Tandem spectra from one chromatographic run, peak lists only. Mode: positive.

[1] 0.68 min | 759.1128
mz,intensity
622.0285,999
121.0654,262
138.0908,175
623.0286,116
122.0678,33
540.0082,33

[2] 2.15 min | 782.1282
mz,intensity
144.0801,999
161.1078,179
622.0296,179
145.0835,106
623.0226,38

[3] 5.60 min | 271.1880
mz,intensity
271.1883,999
256.2627,193
123.0813,68
135.1174,61
163.0002,59
97.1034,53

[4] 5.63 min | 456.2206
mz,intensity
144.0808,999
196.0860,599
313.1437,545
456.2206,419
184.0874,365
327.1601,307
130.0639,190
314.1497,175
339.1623,155
157.0773,141
171.0947,108
300.1475,94
121.0594,82
123.0416,68
145.0840,68
328.1708,64
245.9722,60
199.9668,54

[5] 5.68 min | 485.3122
mz,intensity
190.0614,999
242.0923,446
230.0939,206
191.0664,142
259.1193,128
243.0932,97
164.0809,96
241.1091,94
122.0719,86
120.0580,73
231.1251,72
138.0651,70
214.0971,62
467.3076,60
260.1054,60
96.0427,56
209.0773,56
202.0947,53
485.3117,52
213.1107,52
231.0782,52
176.0820,49
162.0641,47
457.3179,43
123.0793,37
251.1202,35
188.0840,35
216.0760,34
248.1028,34
136.0827,33
439.2988,33
147.1117,32
215.1012,30
232.1043,30

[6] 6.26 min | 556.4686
mz,intensity
266.2479,999
522.4620,690
408.3601,647
242.1863,528
352.2961,351
298.2496,333
556.4710,333
523.4673,279
267.2502,276
490.4333,251
409.3623,242
450.4068,220
538.4610,186
395.3501,185
422.3741,183
295.2734,175
353.2996,145
229.1758,126
479.4396,124
338.2762,120
491.4406,120
436.3970,119
256.2016,113
129.1003,106
505.4399,106
143.1210,100
243.1926,98
524.4504,96
240.1953,89
423.3710,81
451.4007,74
506.4391,72
326.2788,71
284.2291,66
437.3935,65
366.3025,64

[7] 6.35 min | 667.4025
mz,intensity
126.0216,999
334.2052,495
209.1901,119
335.2081,95
191.1792,78
135.1165,46
128.0173,45
121.1009,44
127.0237,37
109.1006,33

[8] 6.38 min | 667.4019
mz,intensity
126.0216,999
334.2050,526
209.1901,118
191.1805,94
335.2091,80
367.2599,45
121.1003,41
135.1159,39
128.0186,37
159.0749,37
127.0241,36
336.2052,34

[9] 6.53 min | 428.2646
mz,intensity
160.0603,999
220.0819,575
202.0702,531
410.2569,240
184.0592,170
411.2536,75
138.0547,75
124.0408,71
109.1017,59
221.0846,57
209.1928,56
203.0732,55
185.0640,53
142.0506,52
161.0632,42
93.0703,36
97.1010,34
123.0790,32

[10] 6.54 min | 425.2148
mz,intensity
160.0604,999
220.0817,736
202.0714,505
410.2540,351
184.0590,190
121.0999,117
123.0428,85
124.0387,76
128.0692,63
161.0596,53
135.1162,52
209.1902,51
167.0363,47
95.0507,46
85.0502,45
137.0597,43
191.1786,43
140.0708,39
237.1081,39
138.0544,37
117.0687,35

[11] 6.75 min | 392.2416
mz,intensity
392.2421,999
184.0583,140
138.0520,87
166.0489,79
167.0293,32
132.1022,25
346.2141,25
349.2441,22
123.0786,21
364.2186,18
277.1117,17

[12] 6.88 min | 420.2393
mz,intensity
139.0384,999
195.0291,785
166.0496,531
194.0451,367
212.0562,356
148.0390,199
149.0230,145
196.0330,105
167.0531,83
177.0192,64
135.1171,52
93.0675,50
140.0408,47
109.0999,42
123.0413,42
150.0248,37
213.0535,33
81.0698,31
138.0551,31

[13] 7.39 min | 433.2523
mz,intensity
208.0423,999
225.0688,287
149.0051,183
209.0453,108
166.0313,83
180.0491,50
210.0411,41
226.0717,38

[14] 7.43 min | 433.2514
mz,intensity
208.0423,999
225.0691,669
209.0456,123
226.0721,84
149.0051,76
166.0318,58
180.0479,41
210.0388,41

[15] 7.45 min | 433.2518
mz,intensity
208.0425,999
225.0691,653
209.0454,119
149.0051,91
226.0723,84
166.0316,56
210.0388,49
180.0474,45

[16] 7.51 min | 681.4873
mz,intensity
324.2537,999
116.0702,686
325.2573,205
150.0580,177
278.2477,49
358.2420,47
117.0731,44
310.2380,34
104.0527,32

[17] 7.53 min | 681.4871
mz,intensity
324.2535,999
116.0700,831
150.0579,196
325.2573,185
278.2484,60
358.2411,47
117.0735,45
104.0524,38
310.2383,37
133.0317,30

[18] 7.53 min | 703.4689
mz,intensity
346.2354,999
380.2227,316
347.2390,208
381.2266,68
348.2455,32

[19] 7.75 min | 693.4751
mz,intensity
693.4763,999
123.0812,40
293.1320,34
443.2307,31
237.1127,30
121.1014,27
247.1668,25
309.1341,24
209.0804,24
395.2714,23
253.1374,22
335.2198,21
421.1834,21

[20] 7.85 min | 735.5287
mz,intensity
396.2515,999
362.2672,836
397.2533,238
363.2704,150
398.2552,42
188.0692,32

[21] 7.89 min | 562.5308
mz,intensity
266.2483,999
562.5306,829
545.5053,356
267.2517,157
280.2633,141
546.5089,124
337.3228,57
354.3487,51
281.2660,31

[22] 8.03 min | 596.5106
mz,intensity
596.5125,999
559.4447,38
123.0410,34
311.1434,27
265.1051,22
359.3069,22
167.1087,21
251.1245,17
89.0634,16
267.1236,16

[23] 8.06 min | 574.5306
mz,intensity
266.2480,999
323.3062,351
574.5309,317
280.2643,306
267.2527,182
324.3084,89
281.2664,53

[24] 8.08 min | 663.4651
mz,intensity
663.4659,999
212.1678,28
237.1137,19
490.4364,17
123.0402,16
337.3207,16
491.4422,15
197.0824,12
661.3180,12
266.2425,10
181.0822,9
492.4339,8
303.1236,8

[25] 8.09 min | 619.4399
mz,intensity
619.4396,999
540.0052,81
477.9879,71
558.0190,49
475.9895,38
289.9440,20
413.9738,19
393.9712,15
455.9887,14
331.9510,12
415.9716,11
290.9253,9
329.9568,8
617.3227,8
541.0092,8
373.9759,8
311.9507,8
292.9255,8
248.9154,7
269.9336,7
197.0787,6

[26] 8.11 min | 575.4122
mz,intensity
575.4136,999
266.2477,108
323.3063,44
280.2638,33
267.2513,19
324.3086,9
123.0403,8
281.2690,7
335.3067,5
121.1006,5

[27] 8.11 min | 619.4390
mz,intensity
619.4399,999
540.0054,92
558.0173,38
477.9855,32
455.9886,22
415.9713,20
393.9741,16
475.9887,15
413.9792,15
457.9807,13
331.9535,12
197.0792,8
456.9955,8
133.0849,7
411.9841,7
559.0149,7
353.9567,7
288.9319,6
333.9486,6
352.9485,6
247.9320,6
311.9488,6
541.0164,5
181.0834,5
351.9538,5
354.9443,5

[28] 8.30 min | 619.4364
mz,intensity
619.4407,999
540.0047,650
558.0177,228
475.9897,199
477.9908,197
393.9717,141
455.9865,102
415.9742,82
331.9501,70
541.0145,70
123.0794,61
287.9486,56
329.9608,56
249.1076,50
168.0039,48
411.9768,48
413.9751,46
209.0778,46
337.1596,44
587.4441,44
291.9366,43
181.0847,42
305.1391,42
147.0808,40
335.1767,40

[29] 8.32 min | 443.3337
mz,intensity
443.3354,999
123.0796,40
197.0785,35
195.0979,28
123.0457,25
237.1152,22

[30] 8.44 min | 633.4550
mz,intensity
633.4547,999
341.2842,16
197.0799,14
193.0827,13
279.1219,13
599.4424,11
115.0841,11
123.0416,10
137.0549,9
181.0852,9
631.4409,9
281.1398,9

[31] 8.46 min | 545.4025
mz,intensity
545.4019,999
543.4498,167
153.0536,7
109.0643,6
138.0638,6
344.2610,5
235.1276,5
223.0955,5

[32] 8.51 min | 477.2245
mz,intensity
477.2263,999
279.0627,707
389.1727,172
111.1164,155
280.0678,126
475.3371,67
474.3495,38
390.1731,37
89.0611,33
107.0857,23
266.1738,22

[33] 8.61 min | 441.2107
mz,intensity
123.0411,999
193.0834,622
422.4316,605
209.0791,564
137.0574,556
295.1527,551
95.0859,539
439.4634,522
237.1094,510
223.0965,448
111.1151,444
439.2321,435
251.1311,415
261.1355,415
169.0459,373
267.1179,361
181.0836,352
123.0798,348

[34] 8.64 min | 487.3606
mz,intensity
487.3626,999
137.0573,65
123.0407,55
207.1052,35
137.0973,31
121.0632,29
197.0752,27
329.1656,26
237.1120,26

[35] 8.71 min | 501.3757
mz,intensity
501.3771,999
195.0960,61
123.0426,39
110.0678,31
181.0838,29

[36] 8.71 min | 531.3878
mz,intensity
531.3889,999
137.0558,68
341.2788,42
179.0665,36
255.1201,36
209.0779,34
529.3699,31
181.0888,25
237.0885,25
163.0750,24

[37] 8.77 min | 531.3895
mz,intensity
531.3862,999
341.2794,251
84.0816,184
278.2489,183
147.1092,88
129.1015,85
123.0417,65
137.0548,41
195.0984,38
130.0854,36
529.3810,36
169.0833,32
138.0624,31
95.0865,28
85.0650,27

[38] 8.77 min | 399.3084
mz,intensity
399.3102,999
121.0677,117
123.0410,104
209.0790,84
144.0791,73
165.0537,62
162.1346,56
145.0968,53
137.0595,51

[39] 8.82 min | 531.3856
mz,intensity
531.3870,999
123.0394,59
255.1225,47
363.1749,32
193.0850,30
529.3915,30
197.0776,29
165.0858,26
237.1078,25
209.0767,25
181.0822,24
93.0709,24
265.1050,23
267.1179,23
279.1599,23
461.3608,23
151.0743,23

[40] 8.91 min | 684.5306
mz,intensity
684.5289,999
430.3392,101
476.3476,51
431.3311,50
477.3493,14
195.0964,10
348.2495,10
432.3368,9
123.0412,9
459.3143,9
622.5223,8
415.3296,8
209.0811,7
197.0821,7
235.1260,7
267.1201,7
311.1488,7
181.0820,6
138.0636,6
251.1197,5
221.1170,5

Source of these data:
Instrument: maXis
Study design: Crude synthetic mixtures of N-acyl amides, made with fatty acids of different chain lengths and unsaturation, were analysed by LC-MS/MS. The spectra serve as reference standards for reverse metabolomics searches of public datasets. There is no biological comparison.
Run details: material: synthetic N-acyl amide mixture from C14:1 fatty acid; run type: standard; method: LC-MS/MS positive mode, maXis Q-ToF
Dataset: Synthetic mixtures of acyl amides
Keywords: acyl amides, lipid
